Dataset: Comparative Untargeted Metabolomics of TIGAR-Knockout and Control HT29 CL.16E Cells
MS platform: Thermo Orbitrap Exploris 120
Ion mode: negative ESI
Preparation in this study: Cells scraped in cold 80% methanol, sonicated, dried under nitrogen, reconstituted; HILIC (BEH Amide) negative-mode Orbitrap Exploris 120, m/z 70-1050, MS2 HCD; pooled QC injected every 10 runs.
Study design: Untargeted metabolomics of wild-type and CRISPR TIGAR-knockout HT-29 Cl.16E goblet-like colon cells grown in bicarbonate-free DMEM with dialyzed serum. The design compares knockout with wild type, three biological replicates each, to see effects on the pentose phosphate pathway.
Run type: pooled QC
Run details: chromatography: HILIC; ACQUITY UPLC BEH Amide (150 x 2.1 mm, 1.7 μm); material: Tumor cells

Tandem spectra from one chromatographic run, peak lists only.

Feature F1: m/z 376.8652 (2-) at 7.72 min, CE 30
    {188.9393, 42%}
    {201.0717, 7%}
    {202.0788, 58%}
    {203.0861, 26%}
    {206.9500, 18%}
    {228.9330, 4%}
    {246.9627, 8%}
    {294.9037, 100%}
    {310.8782, 13%}
    {312.9143, 62%}
    {334.8978, 5%}
    {336.8911, 7%}
    {351.8913, 4%}
    {370.8717, 5%}
    {400.8674, 52%}
    {401.8704, 3%}
    {416.8412, 15%}
    {418.8466, 3%}
    {476.8376, 6%}
    {506.8312, 9%}
    {522.8085, 3%}
    {564.7887, 9%}

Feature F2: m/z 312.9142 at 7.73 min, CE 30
    {91.0223, 4%}
    {162.9611, 3%}
    {188.9394, 44%}
    {189.9436, 3%}
    {190.9440, 4%}
    {201.0716, 8%}
    {202.0788, 100%}
    {203.0861, 44%}
    {206.9112, 10%}
    {206.9493, 23%}
    {208.9543, 3%}
    {228.9334, 12%}
    {294.9030, 3%}

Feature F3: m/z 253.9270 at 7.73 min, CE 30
    {106.9863, 23%}
    {188.9392, 10%}
    {201.0710, 13%}
    {202.0788, 100%}
    {203.0862, 60%}
    {206.9507, 5%}

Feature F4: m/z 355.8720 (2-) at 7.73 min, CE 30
    {162.9596, 4%}
    {188.9393, 78%}
    {201.0720, 4%}
    {202.0788, 21%}
    {203.0864, 12%}
    {204.9133, 24%}
    {206.9499, 39%}
    {294.9037, 48%}
    {310.8777, 46%}
    {312.9144, 35%}
    {328.8893, 5%}
    {400.8673, 100%}
    {401.8708, 5%}
    {416.8413, 57%}
    {417.8462, 3%}
    {418.8417, 2%}
    {506.8304, 8%}
    {522.8067, 9%}
    {612.7950, 9%}

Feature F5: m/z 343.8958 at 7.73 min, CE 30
    {56.9958, 9%}
    {80.0237, 2%}
    {90.9913, 4%}
    {132.0881, 2%}
    {161.0439, 2%}
    {188.9400, 15%}
    {201.0713, 15%}
    {202.0788, 100%}
    {203.0862, 49%}
    {206.9507, 8%}
    {237.9331, 7%}
    {246.9627, 3%}
    {294.9033, 42%}
    {312.9141, 33%}
    {317.1200, 2%}

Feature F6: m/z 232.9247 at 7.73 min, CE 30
    {114.9508, 2%}
    {167.0221, 2%}
    {177.0279, 2%}
    {201.0718, 11%}
    {202.0788, 100%}
    {203.0858, 52%}
    {214.9140, 50%}
    {215.9139, 7%}
    {220.9956, 3%}
    {232.9247, 88%}

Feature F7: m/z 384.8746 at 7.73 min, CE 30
    {60.9930, 2%}
    {168.9897, 10%}
    {188.9397, 5%}
    {201.0714, 13%}
    {202.0788, 100%}
    {202.1022, 5%}
    {203.0868, 46%}
    {294.9026, 4%}
    {312.9159, 3%}
    {334.8983, 3%}
    {343.8895, 3%}
    {351.8905, 13%}
    {358.8791, 3%}
    {373.3709, 3%}

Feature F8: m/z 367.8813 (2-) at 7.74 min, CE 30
    {188.9394, 29%}
    {202.0788, 14%}
    {203.0860, 7%}
    {206.9500, 14%}
    {228.9319, 8%}
    {294.9039, 52%}
    {295.9071, 2%}
    {312.9144, 34%}
    {334.8963, 16%}
    {342.9034, 3%}
    {400.8676, 100%}
    {401.8702, 4%}
    {506.8322, 22%}
    {612.7964, 9%}
    {718.7603, 2%}

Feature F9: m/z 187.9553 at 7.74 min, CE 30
    {56.9957, 100%}
    {80.0115, 3%}
    {81.9910, 10%}
    {162.9603, 7%}

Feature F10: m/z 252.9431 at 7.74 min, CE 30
    {106.9864, 100%}
    {188.9402, 7%}
    {201.0709, 12%}
    {202.0788, 92%}
    {203.0865, 49%}
    {206.9492, 3%}
    {212.9509, 2%}

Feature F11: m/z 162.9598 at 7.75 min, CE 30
    {56.9958, 100%}
    {80.0118, 4%}
    {96.9661, 2%}
    {122.9676, 37%}
    {140.9781, 43%}
    {162.9593, 27%}

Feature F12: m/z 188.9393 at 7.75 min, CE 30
    {56.9958, 78%}
    {80.0116, 5%}
    {81.9911, 3%}
    {162.9605, 6%}
    {188.9392, 100%}

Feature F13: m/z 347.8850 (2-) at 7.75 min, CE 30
    {188.9393, 58%}
    {201.0707, 2%}
    {202.0788, 18%}
    {203.0865, 8%}
    {206.9500, 30%}
    {294.9036, 50%}
    {312.9143, 34%}
    {400.8673, 100%}
    {401.8718, 5%}
    {506.8304, 9%}

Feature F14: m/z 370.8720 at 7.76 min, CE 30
    {201.0712, 13%}
    {202.0788, 100%}
    {203.0860, 52%}
    {264.9091, 11%}
    {352.8617, 6%}
    {370.8718, 92%}

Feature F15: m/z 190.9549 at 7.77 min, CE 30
    {44.9982, 100%}
    {56.9959, 3%}
    {84.9907, 27%}
    {162.9605, 3%}

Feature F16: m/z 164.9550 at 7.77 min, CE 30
    {41.9985, 2%}
    {56.9957, 60%}
    {58.9914, 12%}
    {59.0138, 2%}
    {80.0115, 3%}
    {97.9690, 2%}
    {98.9632, 23%}
    {122.9679, 8%}
    {123.9709, 8%}
    {124.9722, 8%}
    {130.0738, 1%}
    {140.9783, 6%}
    {141.9820, 9%}
    {142.9844, 7%}
    {149.0096, 4%}
    {162.9601, 3%}
    {164.9547, 100%}

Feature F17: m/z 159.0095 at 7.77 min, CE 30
    {40.0194, 4%}
    {66.0098, 6%}
    {78.9589, 77%}
    {95.8562, 4%}
    {119.0170, 71%}
    {132.0313, 4%}
    {133.0268, 19%}
    {134.9732, 10%}
    {159.0094, 100%}

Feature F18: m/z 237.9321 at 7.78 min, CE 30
    {51.9149, 3%}
    {67.0760, 3%}
    {69.9939, 3%}
    {90.9915, 12%}
    {114.9795, 3%}
    {116.9289, 4%}
    {122.0165, 3%}
    {156.9899, 3%}
    {188.9397, 15%}
    {201.0717, 12%}
    {202.0788, 100%}
    {203.0861, 52%}
    {206.9498, 4%}
    {223.0283, 48%}

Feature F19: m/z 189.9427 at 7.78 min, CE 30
    {44.9982, 85%}
    {56.9958, 100%}
    {80.0117, 4%}
    {84.9908, 23%}
    {162.9608, 8%}
    {189.9430, 6%}

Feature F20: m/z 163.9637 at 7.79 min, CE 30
    {56.9958, 100%}
    {80.0118, 4%}
    {122.9676, 43%}
    {140.9782, 38%}

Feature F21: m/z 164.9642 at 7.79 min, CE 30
    {47.8990, 2%}
    {56.9958, 100%}
    {58.9915, 21%}
    {59.0138, 7%}
    {75.0369, 2%}
    {80.0115, 5%}
    {98.9631, 40%}
    {122.9678, 11%}
    {123.9714, 12%}
    {124.9622, 2%}
    {124.9722, 15%}
    {140.9778, 12%}
    {141.9817, 19%}
    {142.9843, 13%}
    {149.0090, 7%}
    {162.9605, 4%}

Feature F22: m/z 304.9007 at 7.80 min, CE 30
    {73.0661, 3%}
    {94.9090, 3%}
    {149.8628, 3%}
    {201.0716, 15%}
    {202.0788, 100%}
    {203.0865, 54%}
    {237.9330, 4%}
    {264.9072, 27%}
    {304.8994, 29%}

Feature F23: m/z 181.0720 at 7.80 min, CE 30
    {41.9985, 7%}
    {56.9960, 9%}
    {74.9622, 6%}
    {74.9938, 6%}
    {122.9673, 5%}
    {140.9785, 8%}
    {159.0096, 100%}
    {160.0118, 4%}

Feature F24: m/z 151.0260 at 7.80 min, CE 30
    {44.9983, 100%}
    {59.2988, 23%}
    {77.0478, 26%}
    {79.0267, 22%}
    {122.5438, 22%}

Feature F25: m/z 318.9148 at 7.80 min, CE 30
    {67.9133, 3%}
    {69.0365, 3%}
    {106.9862, 85%}
    {149.0646, 3%}
    {201.0711, 12%}
    {202.0788, 100%}
    {203.0864, 52%}
    {253.9259, 15%}

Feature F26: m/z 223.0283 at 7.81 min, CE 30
    {126.0560, 6%}
    {196.9474, 51%}
    {197.9468, 3%}
    {201.0701, 10%}
    {202.0788, 80%}
    {202.9787, 3%}
    {203.0865, 44%}
    {208.0504, 2%}
    {223.0282, 100%}

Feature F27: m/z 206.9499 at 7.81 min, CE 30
    {56.9958, 7%}
    {188.9410, 7%}
    {201.0709, 14%}
    {202.0788, 100%}
    {203.0869, 51%}

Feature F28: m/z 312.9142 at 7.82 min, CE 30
    {55.9006, 3%}
    {188.9393, 41%}
    {189.9435, 5%}
    {201.0717, 13%}
    {202.0553, 7%}
    {202.0788, 100%}
    {203.0863, 53%}
    {206.9118, 11%}
    {206.9495, 26%}
    {208.9537, 3%}
    {228.9329, 9%}
    {229.9365, 3%}
    {276.8809, 3%}
    {294.9001, 3%}

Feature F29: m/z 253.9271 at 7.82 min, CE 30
    {51.0175, 3%}
    {67.9276, 3%}
    {106.9862, 100%}
    {107.9899, 6%}
    {188.9388, 17%}
    {201.0709, 13%}
    {202.0788, 98%}
    {202.1022, 6%}
    {203.0865, 54%}
    {206.9496, 14%}
    {218.2247, 4%}
    {253.9279, 4%}

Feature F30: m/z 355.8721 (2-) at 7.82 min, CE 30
    {99.9573, 4%}
    {110.4462, 4%}
    {122.9672, 4%}
    {162.9619, 4%}
    {188.9395, 69%}
    {201.0715, 15%}
    {202.0788, 100%}
    {202.1015, 5%}
    {203.0864, 60%}
    {204.9135, 19%}
    {206.9501, 27%}
    {294.9045, 39%}
    {310.8777, 36%}
    {312.9159, 32%}
    {328.8889, 6%}
    {334.2767, 4%}
    {400.8679, 79%}
    {416.8397, 43%}
    {418.8452, 4%}
    {506.8331, 13%}
    {522.8100, 6%}
    {612.7998, 16%}

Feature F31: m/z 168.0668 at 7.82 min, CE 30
    {56.8304, 83%}
    {57.7422, 91%}
    {86.4481, 80%}
    {99.1878, 80%}
    {112.0971, 81%}
    {135.9292, 100%}

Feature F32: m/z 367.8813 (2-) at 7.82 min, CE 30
    {188.9392, 30%}
    {202.0788, 9%}
    {203.0862, 4%}
    {206.9498, 14%}
    {228.9317, 8%}
    {294.9034, 52%}
    {312.9141, 33%}
    {334.8961, 16%}
    {342.9032, 3%}
    {400.8671, 100%}
    {401.8702, 4%}
    {506.8314, 21%}
    {612.7960, 8%}

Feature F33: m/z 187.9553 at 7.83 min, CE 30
    {56.9958, 100%}
    {80.0113, 3%}
    {81.0021, 3%}
    {81.9910, 9%}
    {137.0840, 3%}
    {162.9611, 7%}

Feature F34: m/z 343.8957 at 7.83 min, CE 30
    {56.9958, 7%}
    {90.9914, 12%}
    {117.8947, 3%}
    {188.9398, 23%}
    {201.0709, 13%}
    {202.0788, 100%}
    {203.0858, 51%}
    {206.9502, 8%}
    {228.9340, 3%}
    {237.9324, 12%}
    {270.2277, 4%}
    {282.2683, 3%}
    {294.9036, 75%}
    {312.9142, 53%}

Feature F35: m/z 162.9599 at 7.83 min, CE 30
    {56.9958, 100%}
    {80.0118, 4%}
    {122.9676, 36%}
    {140.9782, 43%}
    {162.9594, 25%}

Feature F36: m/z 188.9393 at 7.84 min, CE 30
    {56.9958, 90%}
    {80.0119, 4%}
    {81.9910, 3%}
    {162.9608, 6%}
    {188.9394, 100%}

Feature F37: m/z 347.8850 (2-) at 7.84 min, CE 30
    {162.9601, 2%}
    {188.9394, 57%}
    {202.0788, 11%}
    {203.0864, 5%}
    {206.9500, 29%}
    {294.9038, 48%}
    {312.9143, 32%}
    {400.8675, 100%}
    {401.8713, 4%}
    {506.8320, 9%}

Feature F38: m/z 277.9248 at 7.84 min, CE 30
    {106.9872, 4%}
    {188.9395, 18%}
    {201.0707, 17%}
    {202.0552, 6%}
    {202.0788, 100%}
    {203.0866, 47%}
    {206.9508, 9%}
    {228.9313, 16%}
    {237.9318, 56%}
    {237.9624, 3%}

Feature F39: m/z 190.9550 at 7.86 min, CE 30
    {44.9982, 100%}
    {45.9935, 2%}
    {56.9958, 3%}
    {84.9906, 27%}
    {162.9598, 2%}

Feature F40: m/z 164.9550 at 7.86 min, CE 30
    {56.9958, 61%}
    {58.9915, 11%}
    {58.9997, 2%}
    {80.0116, 2%}
    {98.9632, 19%}
    {122.9678, 6%}
    {123.9713, 7%}
    {124.9622, 2%}
    {124.9721, 6%}
    {140.9785, 8%}
    {141.9816, 11%}
    {142.9820, 6%}
    {147.0454, 2%}
    {149.0091, 4%}
    {162.9594, 3%}
    {164.9549, 100%}

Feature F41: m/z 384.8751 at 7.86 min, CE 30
    {129.0873, 3%}
    {168.9893, 12%}
    {188.9391, 5%}
    {201.0706, 15%}
    {202.0788, 100%}
    {203.0856, 51%}
    {209.0772, 3%}
    {294.9049, 7%}
    {312.9144, 3%}
    {327.2567, 3%}
    {334.8960, 5%}
    {343.8934, 4%}
    {351.8898, 28%}
    {352.3901, 5%}
    {358.8785, 3%}
    {366.6622, 3%}

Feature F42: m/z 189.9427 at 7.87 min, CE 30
    {44.9982, 93%}
    {56.9958, 100%}
    {80.0119, 4%}
    {84.9908, 24%}
    {140.9782, 2%}
    {162.9607, 7%}
    {189.9432, 6%}

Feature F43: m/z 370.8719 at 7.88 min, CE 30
    {142.1746, 3%}
    {149.0842, 3%}
    {201.0716, 14%}
    {202.0788, 97%}
    {203.0867, 55%}
    {240.1337, 3%}
    {264.9070, 5%}
    {343.9046, 4%}
    {352.8585, 7%}
    {370.8706, 100%}

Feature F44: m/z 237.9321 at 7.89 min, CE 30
    {90.9916, 7%}
    {116.9284, 2%}
    {159.8404, 2%}
    {188.9399, 7%}
    {201.0715, 16%}
    {202.0788, 100%}
    {203.0864, 51%}
    {206.9501, 5%}
    {223.0283, 33%}
    {227.1458, 2%}

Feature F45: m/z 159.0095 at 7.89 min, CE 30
    {41.9987, 6%}
    {78.9591, 86%}
    {119.0170, 77%}
    {132.0317, 5%}
    {133.0271, 19%}
    {134.9736, 9%}
    {159.0094, 100%}

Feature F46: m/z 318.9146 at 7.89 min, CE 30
    {78.9759, 2%}
    {106.9862, 54%}
    {123.1415, 2%}
    {201.0708, 16%}
    {202.0788, 100%}
    {203.0861, 50%}
    {214.8304, 2%}
    {243.1076, 2%}
    {253.9262, 11%}

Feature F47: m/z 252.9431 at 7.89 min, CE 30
    {106.9864, 81%}
    {188.9402, 7%}
    {201.0715, 13%}
    {202.0788, 100%}
    {203.0867, 47%}
    {206.9492, 3%}
    {212.9515, 2%}

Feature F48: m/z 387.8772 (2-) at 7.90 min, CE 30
    {106.9868, 2%}
    {137.4126, 2%}
    {162.9609, 3%}
    {192.4316, 2%}
    {201.0719, 16%}
    {202.0570, 3%}
    {202.0788, 100%}
    {203.0866, 50%}
    {247.8270, 2%}
    {253.9285, 3%}
    {294.9044, 4%}
    {312.9160, 3%}
    {334.8951, 4%}
    {400.8687, 11%}
    {506.8314, 12%}
    {612.7955, 24%}
    {718.7622, 8%}

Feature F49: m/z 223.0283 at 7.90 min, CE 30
    {76.9241, 2%}
    {126.0557, 4%}
    {156.9554, 4%}
    {196.9476, 45%}
    {197.9475, 3%}
    {201.0717, 14%}
    {202.0788, 100%}
    {203.0867, 54%}
    {223.0284, 88%}

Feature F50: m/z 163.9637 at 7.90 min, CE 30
    {56.9958, 100%}
    {80.0118, 4%}
    {122.9676, 42%}
    {140.9781, 38%}

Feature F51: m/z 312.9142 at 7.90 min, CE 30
    {188.9395, 30%}
    {189.9436, 2%}
    {190.9448, 3%}
    {201.0708, 12%}
    {202.0788, 100%}
    {203.0500, 2%}
    {203.0863, 54%}
    {204.9133, 4%}
    {206.9119, 9%}
    {206.9497, 19%}
    {208.9559, 3%}
    {228.9321, 9%}
    {230.9352, 3%}

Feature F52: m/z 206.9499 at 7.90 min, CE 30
    {56.9959, 9%}
    {59.0142, 3%}
    {60.0173, 3%}
    {121.0768, 2%}
    {188.9396, 3%}
    {201.0708, 13%}
    {202.0788, 100%}
    {203.0864, 46%}

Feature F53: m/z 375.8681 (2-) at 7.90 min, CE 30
    {188.9395, 42%}
    {201.0716, 8%}
    {202.0788, 63%}
    {203.0866, 34%}
    {204.9139, 4%}
    {206.9499, 18%}
    {228.9329, 6%}
    {294.9037, 100%}
    {310.8778, 21%}
    {312.9146, 62%}
    {334.8963, 10%}
    {336.8938, 4%}
    {351.8895, 10%}
    {400.8676, 63%}
    {416.8411, 22%}
    {476.8394, 3%}
    {506.8300, 11%}
    {522.8083, 7%}
    {564.7924, 5%}
    {612.7992, 3%}
    {628.7728, 4%}
    {726.7686, 7%}

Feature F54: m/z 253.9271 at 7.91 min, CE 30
    {93.8557, 2%}
    {106.9863, 49%}
    {188.9391, 8%}
    {201.0719, 13%}
    {202.0788, 100%}
    {203.0864, 54%}
    {206.9503, 8%}

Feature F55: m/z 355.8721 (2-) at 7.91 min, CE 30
    {85.8635, 2%}
    {92.8841, 2%}
    {110.6740, 2%}
    {142.2244, 2%}
    {162.9609, 3%}
    {188.9393, 48%}
    {201.0720, 13%}
    {202.0788, 100%}
    {203.0863, 46%}
    {204.9130, 13%}
    {206.9501, 25%}
    {294.9041, 34%}
    {297.2777, 2%}
    {310.8776, 29%}
    {312.9147, 21%}
    {328.8904, 3%}
    {400.8669, 60%}
    {416.8423, 40%}
    {506.8365, 9%}
    {522.8101, 5%}
    {581.8695, 2%}
    {612.8013, 8%}

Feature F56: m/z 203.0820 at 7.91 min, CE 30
    {56.9958, 22%}
    {58.0298, 3%}
    {122.9676, 9%}
    {140.9782, 10%}
    {162.9601, 100%}
    {188.9396, 2%}

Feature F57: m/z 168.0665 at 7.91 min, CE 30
    {48.9563, 94%}
    {68.9958, 94%}
    {73.6803, 84%}
    {156.7916, 100%}
    {163.9335, 83%}

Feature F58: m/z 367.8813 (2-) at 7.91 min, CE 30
    {188.9394, 29%}
    {201.0719, 2%}
    {202.0788, 17%}
    {203.0862, 8%}
    {206.9499, 14%}
    {228.9318, 8%}
    {294.9038, 50%}
    {312.9144, 34%}
    {334.8963, 16%}
    {342.9050, 3%}
    {400.8675, 100%}
    {401.8712, 5%}
    {506.8326, 21%}
    {612.7959, 8%}

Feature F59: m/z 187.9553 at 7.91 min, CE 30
    {56.9958, 100%}
    {80.0114, 5%}
    {81.9910, 13%}
    {87.0823, 3%}
    {139.8848, 3%}
    {162.9595, 9%}

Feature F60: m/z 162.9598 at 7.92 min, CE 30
    {56.9958, 100%}
    {80.0118, 4%}
    {96.9662, 2%}
    {122.9677, 37%}
    {140.9783, 43%}
    {162.9593, 26%}
